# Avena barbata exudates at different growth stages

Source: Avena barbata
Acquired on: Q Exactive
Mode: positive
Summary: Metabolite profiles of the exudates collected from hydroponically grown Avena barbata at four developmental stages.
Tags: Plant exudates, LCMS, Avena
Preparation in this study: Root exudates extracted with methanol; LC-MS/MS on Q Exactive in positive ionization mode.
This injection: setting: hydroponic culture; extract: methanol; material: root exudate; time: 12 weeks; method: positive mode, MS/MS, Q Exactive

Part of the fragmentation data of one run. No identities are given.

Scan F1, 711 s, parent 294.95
up to 5%: m/z 59.0505 / 88.0764 / 89.9749 / 128.1279 / 225.0445 / 230.1391 / 277.1505
5 to 25%: m/z 157.0501 / 184.0201 / 240.0828 / 276.1447
over 25%: m/z 294.9526

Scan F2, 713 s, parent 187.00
up to 5%: m/z 181.0292
5 to 25%: m/z 83.0865
over 25%: m/z 88.0224 / 104.9930

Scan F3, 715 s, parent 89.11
5 to 25%: m/z 70.0661
over 25%: m/z 72.0454 / 72.0818

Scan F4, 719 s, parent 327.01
5 to 25%: m/z 251.0011
over 25%: m/z 98.9850 / 174.9928

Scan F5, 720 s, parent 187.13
up to 5%: m/z 142.0689
5 to 25%: m/z 83.0865
over 25%: m/z 88.0224 / 104.9930 / 187.1269

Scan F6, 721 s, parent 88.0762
5 to 25%: m/z 70.0661 / 72.0454 / 72.0818
over 25%: m/z 88.0766

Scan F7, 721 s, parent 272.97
up to 5%: m/z 87.0706 / 238.0728 / 258.7899
over 25%: m/z 272.9705

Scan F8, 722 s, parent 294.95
up to 5%: m/z 88.1136 / 142.1278 / 157.0498 / 250.9895 / 265.9722 / 277.1487
5 to 25%: m/z 184.0201 / 240.0831 / 276.1456
over 25%: m/z 294.9529

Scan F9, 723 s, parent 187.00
up to 5%: m/z 105.0487 / 181.0295
5 to 25%: m/z 83.0866
over 25%: m/z 88.0225 / 104.9931

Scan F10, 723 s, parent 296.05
up to 5%: m/z 59.0503
5 to 25%: m/z 88.0768 / 232.9656 / 250.9916
over 25%: m/z 184.0198 / 240.0827

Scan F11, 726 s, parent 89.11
5 to 25%: m/z 70.0662
over 25%: m/z 72.0454 / 72.0818

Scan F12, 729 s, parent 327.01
5 to 25%: m/z 251.0011
over 25%: m/z 98.9851 / 174.9929

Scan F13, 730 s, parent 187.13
up to 5%: m/z 105.0490
5 to 25%: m/z 83.0865 / 142.0690
over 25%: m/z 88.0225 / 104.9931 / 187.1270

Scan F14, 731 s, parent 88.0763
up to 5%: m/z 71.0694
5 to 25%: m/z 70.0662 / 72.0454
over 25%: m/z 72.0818 / 88.0766

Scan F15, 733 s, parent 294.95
up to 5%: m/z 62.9873 / 88.0764 / 101.0609 / 149.8355 / 157.0501 / 161.1317 / 166.1352 / 250.9880 / 258.1338 / 277.1489
5 to 25%: m/z 184.0198 / 240.0832 / 276.1451
over 25%: m/z 294.9530

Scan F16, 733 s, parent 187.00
up to 5%: m/z 163.0189
5 to 25%: m/z 83.0864
over 25%: m/z 88.0224 / 104.9930

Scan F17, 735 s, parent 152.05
up to 5%: m/z 58.9757 / 59.0503 / 63.9973 / 89.0607 / 129.9326
5 to 25%: m/z 58.0663 / 59.0741
over 25%: m/z 152.0478

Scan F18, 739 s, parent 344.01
up to 5%: m/z 104.9931
5 to 25%: m/z 70.9428 / 112.1002 / 112.9403 / 130.9510 / 172.0141 / 228.0041 / 241.0114 / 262.9827 / 301.0285
over 25%: m/z 300.0251 / 344.0151

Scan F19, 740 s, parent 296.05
up to 5%: m/z 101.8934 / 287.7263
5 to 25%: m/z 88.0765 / 250.9888 / 269.0359 / 277.1481
over 25%: m/z 184.0198 / 240.0824

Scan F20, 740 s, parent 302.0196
5 to 25%: m/z 70.0663 / 71.9303 / 72.9383 / 90.9485 / 99.9488 / 114.9357 / 130.9672 / 132.9460 / 174.0096 / 229.9995 / 243.0067 / 261.0178
over 25%: m/z 112.1002 / 302.0204

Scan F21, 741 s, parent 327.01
5 to 25%: m/z 251.0012
over 25%: m/z 98.9850 / 174.9928

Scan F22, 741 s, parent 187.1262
up to 5%: m/z 142.0690 / 163.0182
5 to 25%: m/z 83.0865
over 25%: m/z 88.0225 / 104.9931 / 187.1270

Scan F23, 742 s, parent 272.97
5 to 25%: m/z 59.9652 / 73.9447 / 238.0715
over 25%: m/z 272.9700

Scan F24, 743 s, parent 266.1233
5 to 25%: m/z 164.0711 / 212.0916 / 223.9774 / 230.1027 / 241.9885 / 249.1165
over 25%: m/z 152.0711 / 248.1136 / 266.1246

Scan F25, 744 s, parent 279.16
up to 5%: m/z 130.0866 / 150.0274 / 205.0866
5 to 25%: m/z 57.0710 / 118.0869 / 216.1240 / 234.1343 / 244.1190 / 260.1136
over 25%: m/z 149.0240 / 262.1295

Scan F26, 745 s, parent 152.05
up to 5%: m/z 59.0501 / 89.0605 / 100.0679
5 to 25%: m/z 58.0663 / 59.0741
over 25%: m/z 152.0479

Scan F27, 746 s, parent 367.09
up to 5%: m/z 60.0567
5 to 25%: m/z 251.9814 / 280.0133 / 281.9925 / 309.0417
over 25%: m/z 59.0615 / 264.9890 / 324.0027

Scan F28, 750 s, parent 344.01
5 to 25%: m/z 104.9930 / 112.1002 / 112.9406 / 172.0140 / 228.0041 / 259.0208 / 301.0266
over 25%: m/z 262.9825 / 300.0255

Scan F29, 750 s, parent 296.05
5 to 25%: m/z 88.0766 / 168.0424 / 250.9890 / 269.0355
over 25%: m/z 184.0199 / 240.0823

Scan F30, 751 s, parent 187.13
up to 5%: m/z 105.0489 / 142.0688
5 to 25%: m/z 83.0865
over 25%: m/z 88.0225 / 104.9931 / 187.1271

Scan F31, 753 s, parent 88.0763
5 to 25%: m/z 70.0662 / 72.0455 / 72.0818
over 25%: m/z 88.0766

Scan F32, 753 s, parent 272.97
up to 5%: m/z 84.0359 / 192.0659 / 244.8304
over 25%: m/z 272.9706

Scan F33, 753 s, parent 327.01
5 to 25%: m/z 251.0011
over 25%: m/z 98.9851 / 174.9930

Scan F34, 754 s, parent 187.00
up to 5%: m/z 181.0293
5 to 25%: m/z 83.0865 / 142.0690 / 163.0186
over 25%: m/z 88.0225 / 104.9931

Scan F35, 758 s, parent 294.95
up to 5%: m/z 88.0765 / 101.0610 / 225.9138 / 250.9878
5 to 25%: m/z 157.0507 / 184.0201 / 240.0815 / 276.1447
over 25%: m/z 294.9528

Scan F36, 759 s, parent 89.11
5 to 25%: m/z 70.0662 / 72.0454
over 25%: m/z 72.0818

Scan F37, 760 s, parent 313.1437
5 to 25%: m/z 272.9703
over 25%: m/z 91.0551 / 149.0239

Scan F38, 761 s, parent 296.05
up to 5%: m/z 232.9653
5 to 25%: m/z 88.0768 / 250.9885 / 254.9956 / 269.0362
over 25%: m/z 184.0201 / 189.0879 / 236.9856 / 240.0823

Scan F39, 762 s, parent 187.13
up to 5%: m/z 142.0693
5 to 25%: m/z 83.0865
over 25%: m/z 88.0225 / 104.9931 / 187.1271

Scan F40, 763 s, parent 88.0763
5 to 25%: m/z 70.0662 / 72.0454 / 72.0818
over 25%: m/z 88.0766

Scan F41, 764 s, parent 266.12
5 to 25%: m/z 230.1031 / 249.1175
over 25%: m/z 248.1138

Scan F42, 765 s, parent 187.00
5 to 25%: m/z 83.0864 / 142.0689 / 163.0186 / 181.0290
over 25%: m/z 88.0225 / 104.9931

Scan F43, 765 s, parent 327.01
5 to 25%: m/z 251.0011
over 25%: m/z 98.9850 / 174.9928

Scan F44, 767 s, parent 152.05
up to 5%: m/z 59.0504 / 63.0541 / 84.9744 / 89.0607 / 101.9925 / 143.0568
5 to 25%: m/z 58.0662 / 59.0741
over 25%: m/z 152.0478

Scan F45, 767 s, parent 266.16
up to 5%: m/z 182.0819
5 to 25%: m/z 230.1031 / 249.1168
over 25%: m/z 248.1137 / 266.1606

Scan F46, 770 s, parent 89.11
5 to 25%: m/z 70.0662 / 72.0454
over 25%: m/z 72.0818

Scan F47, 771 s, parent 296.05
up to 5%: m/z 59.0503
5 to 25%: m/z 88.0767 / 250.9883 / 269.0361
over 25%: m/z 184.0197 / 240.0825

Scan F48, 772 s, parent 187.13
up to 5%: m/z 105.0489 / 142.0688
5 to 25%: m/z 83.0864
over 25%: m/z 88.0225 / 104.9931 / 187.1270

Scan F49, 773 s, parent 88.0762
5 to 25%: m/z 70.0662 / 72.0454 / 72.0818
over 25%: m/z 88.0766

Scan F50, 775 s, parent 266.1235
up to 5%: m/z 182.0816
5 to 25%: m/z 230.1029 / 249.1167
over 25%: m/z 248.1135 / 266.1241

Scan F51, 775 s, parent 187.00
5 to 25%: m/z 83.0864 / 142.0688 / 163.0186
over 25%: m/z 88.0224 / 104.9930

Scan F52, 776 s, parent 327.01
5 to 25%: m/z 251.0007
over 25%: m/z 98.9850 / 174.9928

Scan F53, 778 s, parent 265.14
up to 5%: m/z 256.0040
5 to 25%: m/z 86.0609 / 181.0976 / 223.9781 / 229.1190 / 230.1028 / 241.9882 / 247.1297
over 25%: m/z 248.1135 / 265.1402

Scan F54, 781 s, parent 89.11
5 to 25%: m/z 70.0662 / 72.0454
over 25%: m/z 72.0818

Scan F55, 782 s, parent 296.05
up to 5%: m/z 88.9356
5 to 25%: m/z 232.9632 / 250.9880 / 269.0361 / 285.0936
over 25%: m/z 88.0765 / 184.0201 / 240.0824

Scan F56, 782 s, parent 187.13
up to 5%: m/z 142.0691
5 to 25%: m/z 83.0865
over 25%: m/z 88.0225 / 104.9931 / 187.1271

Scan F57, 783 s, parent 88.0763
5 to 25%: m/z 70.0662 / 72.0454 / 72.0818
over 25%: m/z 88.0766

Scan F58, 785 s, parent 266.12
5 to 25%: m/z 164.0716 / 182.1013 / 194.0818 / 212.0924 / 230.1028 / 230.1227 / 241.9886 / 248.1332 / 266.1233
over 25%: m/z 86.0610 / 181.0979 / 229.1192 / 247.1298 / 248.1129

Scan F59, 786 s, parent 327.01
5 to 25%: m/z 251.0013
over 25%: m/z 98.9851 / 174.9930

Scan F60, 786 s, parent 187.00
up to 5%: m/z 142.0691
5 to 25%: m/z 83.0865
over 25%: m/z 88.0225 / 104.9931

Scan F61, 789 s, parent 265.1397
up to 5%: m/z 223.9778 / 248.1339
5 to 25%: m/z 164.0710 / 194.0821 / 211.1086 / 212.0928 / 230.1227 / 241.9883 / 248.1136
over 25%: m/z 86.0610 / 181.0979 / 229.1192 / 247.1298 / 265.1405

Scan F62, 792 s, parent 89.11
5 to 25%: m/z 70.0662
over 25%: m/z 72.0454 / 72.0818

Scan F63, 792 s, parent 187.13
up to 5%: m/z 105.0487 / 142.0692 / 163.0190
5 to 25%: m/z 83.0866
over 25%: m/z 88.0225 / 104.9931 / 187.1271

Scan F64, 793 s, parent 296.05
up to 5%: m/z 212.8721 / 269.0359
5 to 25%: m/z 88.0766 / 232.9659 / 250.9882
over 25%: m/z 184.0198 / 240.0828

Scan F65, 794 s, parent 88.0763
5 to 25%: m/z 70.0662 / 72.0454 / 72.0818
over 25%: m/z 88.0766

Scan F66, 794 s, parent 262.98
up to 5%: m/z 198.9898
5 to 25%: m/z 86.0610 / 180.9791 / 262.9826
over 25%: m/z 104.9931

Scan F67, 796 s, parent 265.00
up to 5%: m/z 164.0712
5 to 25%: m/z 194.0819 / 211.1089 / 212.0926 / 241.9883
over 25%: m/z 86.0610 / 181.0979 / 229.1192 / 247.1297

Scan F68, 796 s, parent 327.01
5 to 25%: m/z 251.0011
over 25%: m/z 98.9850 / 174.9928

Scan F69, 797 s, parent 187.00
up to 5%: m/z 163.0187
5 to 25%: m/z 83.0864 / 181.0291
over 25%: m/z 88.0225 / 104.9931

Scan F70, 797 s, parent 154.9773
5 to 25%: m/z 58.0662 / 59.0740 / 69.9621 / 95.0613 / 154.9780
over 25%: m/z 131.9620 / 149.9726

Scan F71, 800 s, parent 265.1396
up to 5%: m/z 211.1083 / 248.1345
5 to 25%: m/z 164.0712 / 194.0819 / 212.0922 / 223.9776 / 230.1223 / 241.9885
over 25%: m/z 86.0610 / 181.0978 / 229.1191 / 247.1297 / 265.1404

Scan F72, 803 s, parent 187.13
5 to 25%: m/z 83.0865
over 25%: m/z 88.0225 / 104.9931 / 187.1270

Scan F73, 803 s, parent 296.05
5 to 25%: m/z 88.0766 / 250.9883 / 269.0359
over 25%: m/z 184.0201 / 240.0828

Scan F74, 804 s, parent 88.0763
5 to 25%: m/z 70.0662 / 72.0454 / 72.0818
over 25%: m/z 88.0766

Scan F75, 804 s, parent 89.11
5 to 25%: m/z 70.0662 / 72.0455
over 25%: m/z 72.0819

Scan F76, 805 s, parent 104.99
5 to 25%: m/z 60.0820 / 86.0614 / 87.0564 / 88.9384
over 25%: m/z 58.0663 / 70.0662 / 88.0767

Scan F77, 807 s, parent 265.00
up to 5%: m/z 211.1089 / 230.1227
5 to 25%: m/z 194.0820 / 212.0925 / 223.9776 / 241.9883 / 256.0038
over 25%: m/z 86.0610 / 181.0978 / 229.1192 / 247.1298

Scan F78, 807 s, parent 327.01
5 to 25%: m/z 251.0008
over 25%: m/z 98.9850 / 174.9929

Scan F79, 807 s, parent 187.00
up to 5%: m/z 105.0490 / 181.0290
5 to 25%: m/z 83.0865 / 142.0690 / 163.0187
over 25%: m/z 88.0225 / 104.9931

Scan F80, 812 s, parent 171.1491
up to 5%: m/z 83.0866
5 to 25%: m/z 72.0454
over 25%: m/z 89.0719 / 171.1498

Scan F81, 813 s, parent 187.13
5 to 25%: m/z 83.0865
over 25%: m/z 88.0225 / 104.9931 / 187.1270

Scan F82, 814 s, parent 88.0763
5 to 25%: m/z 70.0662 / 72.0455 / 72.0818
over 25%: m/z 88.0766

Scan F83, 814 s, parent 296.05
up to 5%: m/z 101.0606 / 276.9171
5 to 25%: m/z 88.0766 / 250.9895 / 269.0357
over 25%: m/z 184.0199 / 240.0828

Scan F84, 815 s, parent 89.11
5 to 25%: m/z 70.0662 / 72.0454
over 25%: m/z 72.0818

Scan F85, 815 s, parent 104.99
5 to 25%: m/z 101.0140
over 25%: m/z 58.0663 / 70.0662 / 88.0765

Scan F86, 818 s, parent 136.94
over 25%: m/z 75.0054 / 81.0706

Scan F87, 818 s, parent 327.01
up to 5%: m/z 327.0108
over 25%: m/z 98.9850 / 174.9928 / 251.0010

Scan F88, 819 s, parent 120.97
over 25%: m/z 60.0678 / 102.0919

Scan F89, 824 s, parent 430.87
5 to 25%: m/z 332.8954
over 25%: m/z 136.9407 / 234.9181

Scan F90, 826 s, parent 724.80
5 to 25%: m/z 430.8724 / 626.8268
over 25%: m/z 136.9406 / 234.9178 / 332.8950 / 528.8499

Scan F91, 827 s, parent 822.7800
5 to 25%: m/z 430.8725 / 626.8271
over 25%: m/z 136.9406 / 234.9179 / 332.8951 / 528.8499
